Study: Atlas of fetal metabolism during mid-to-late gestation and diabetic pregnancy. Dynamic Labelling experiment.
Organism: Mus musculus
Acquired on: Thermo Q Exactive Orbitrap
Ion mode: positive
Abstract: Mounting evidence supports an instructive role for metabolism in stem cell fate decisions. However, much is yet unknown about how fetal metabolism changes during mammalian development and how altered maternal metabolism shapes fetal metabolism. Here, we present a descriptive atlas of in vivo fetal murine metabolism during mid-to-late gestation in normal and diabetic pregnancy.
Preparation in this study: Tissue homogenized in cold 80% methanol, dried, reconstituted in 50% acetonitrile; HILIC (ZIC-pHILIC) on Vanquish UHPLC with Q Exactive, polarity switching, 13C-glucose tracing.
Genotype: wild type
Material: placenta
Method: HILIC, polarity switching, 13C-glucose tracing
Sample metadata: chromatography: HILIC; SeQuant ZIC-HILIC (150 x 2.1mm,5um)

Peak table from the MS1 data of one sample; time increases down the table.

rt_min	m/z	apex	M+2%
8.84	179.982	1.9e4	-
8.84	205.035	1.7e4	-
8.84	488.001	1.4e4	-
8.84	353.191	1.2e4	-
8.84	241.985	1.1e4	-
8.84	84.081	9.1e3	-
8.84	72.081	8.9e3	-
8.84	668.175	8.1e3	-
8.84	245.076	7.4e3	-
8.90	147.113	9.8e4	-
8.90	646.194	7.1e4	-
8.90	522.201	6.5e4	-
8.90	446.045	6.0e4	-
8.90	706.101	5.6e4	-
8.90	219.134	3.4e4	-
8.90	589.027	3.4e4	-
8.90	587.064	3.1e4	-
8.90	217.081	3.0e4	-
8.90	730.046	2.5e4	-
8.90	487.164	2.2e4	-
8.90	787.212	2.2e4	-
8.90	476.091	1.9e4	-
8.90	728.081	1.8e4	-
8.90	559.156	1.8e4	-
8.90	423.182	1.7e4	-
8.90	143.023	1.6e4	-
8.90	212.112	1.5e4	-
8.90	319.160	1.5e4	-
8.90	335.134	1.4e4	-
8.90	708.254	1.2e4	-
8.90	161.992	1.1e4	-
8.90	127.112	9.6e3	-
8.90	369.007	8.0e3	-
8.90	290.072	7.4e3	-
8.90	163.060	6.8e3	-
8.95	220.003	9.0e4	-
8.95	120.966	8.7e4	-
8.95	221.076	5.2e4	-
8.95	233.149	4.4e4	-
8.95	545.985	4.1e4	-
8.95	142.032	2.8e4	-
8.95	247.139	2.3e4	-
8.95	248.087	2.3e4	-
8.95	244.092	1.7e4	-
8.95	290.145	1.6e4	-
8.95	465.077	1.4e4	-
8.95	304.161	1.3e4	-
8.95	259.128	1.2e4	-
8.95	142.034	1.0e4	-
8.95	431.090	9.7e3	-
8.95	215.102	9.6e3	-
8.95	212.114	9.4e3	-
8.95	290.134	9.3e3	-
8.95	397.147	8.6e3	-
8.95	253.008	8.5e3	-
8.95	468.026	8.4e3	-
8.95	271.105	8.4e3	-
8.95	147.080	7.4e3	-
9.01	152.070	6.2e4	-
9.01	110.060	4.0e4	-
9.01	422.977	3.1e4	-
9.01	327.008	2.9e4	-
9.01	145.049	2.7e4	-
9.01	112.116	2.0e4	-
9.01	223.074	2.0e4	-
9.01	567.967	1.3e4	-
9.01	277.152	8.5e3	-
9.01	375.095	8.3e3	-
9.01	143.106	7.5e3	-
9.06	335.073	7.7e4	-
9.06	351.186	6.5e4	-
9.06	185.990	5.0e4	-
9.06	402.055	2.7e4	-
9.06	444.959	1.8e4	-
9.06	198.076	1.6e4	-
9.06	357.054	1.5e4	-
9.06	286.068	1.1e4	-
9.06	357.206	1.1e4	-
9.06	298.137	1.0e4	-
9.06	99.044	9.3e3	-
9.12	88.076	9.2e4	-
9.12	293.097	6.5e4	-
9.12	260.196	6.2e4	-
9.12	304.078	3.9e4	-
9.12	401.917	3.2e4	-
9.12	299.969	2.9e4	-
9.12	379.935	2.1e4	-
9.12	321.951	1.8e4	-
9.12	502.942	1.6e4	-
9.12	283.966	1.3e4	-
9.12	124.937	9.7e3	-
9.12	353.133	8.3e3	-
9.12	305.948	7.6e3	-
9.17	104.101	5.5e4	-
9.17	176.961	4.6e4	-
9.17	256.927	2.4e4	-
9.17	336.893	1.8e4	-
9.17	278.909	1.7e4	-
9.17	380.857	1.7e4	-
9.17	262.139	1.4e4	-
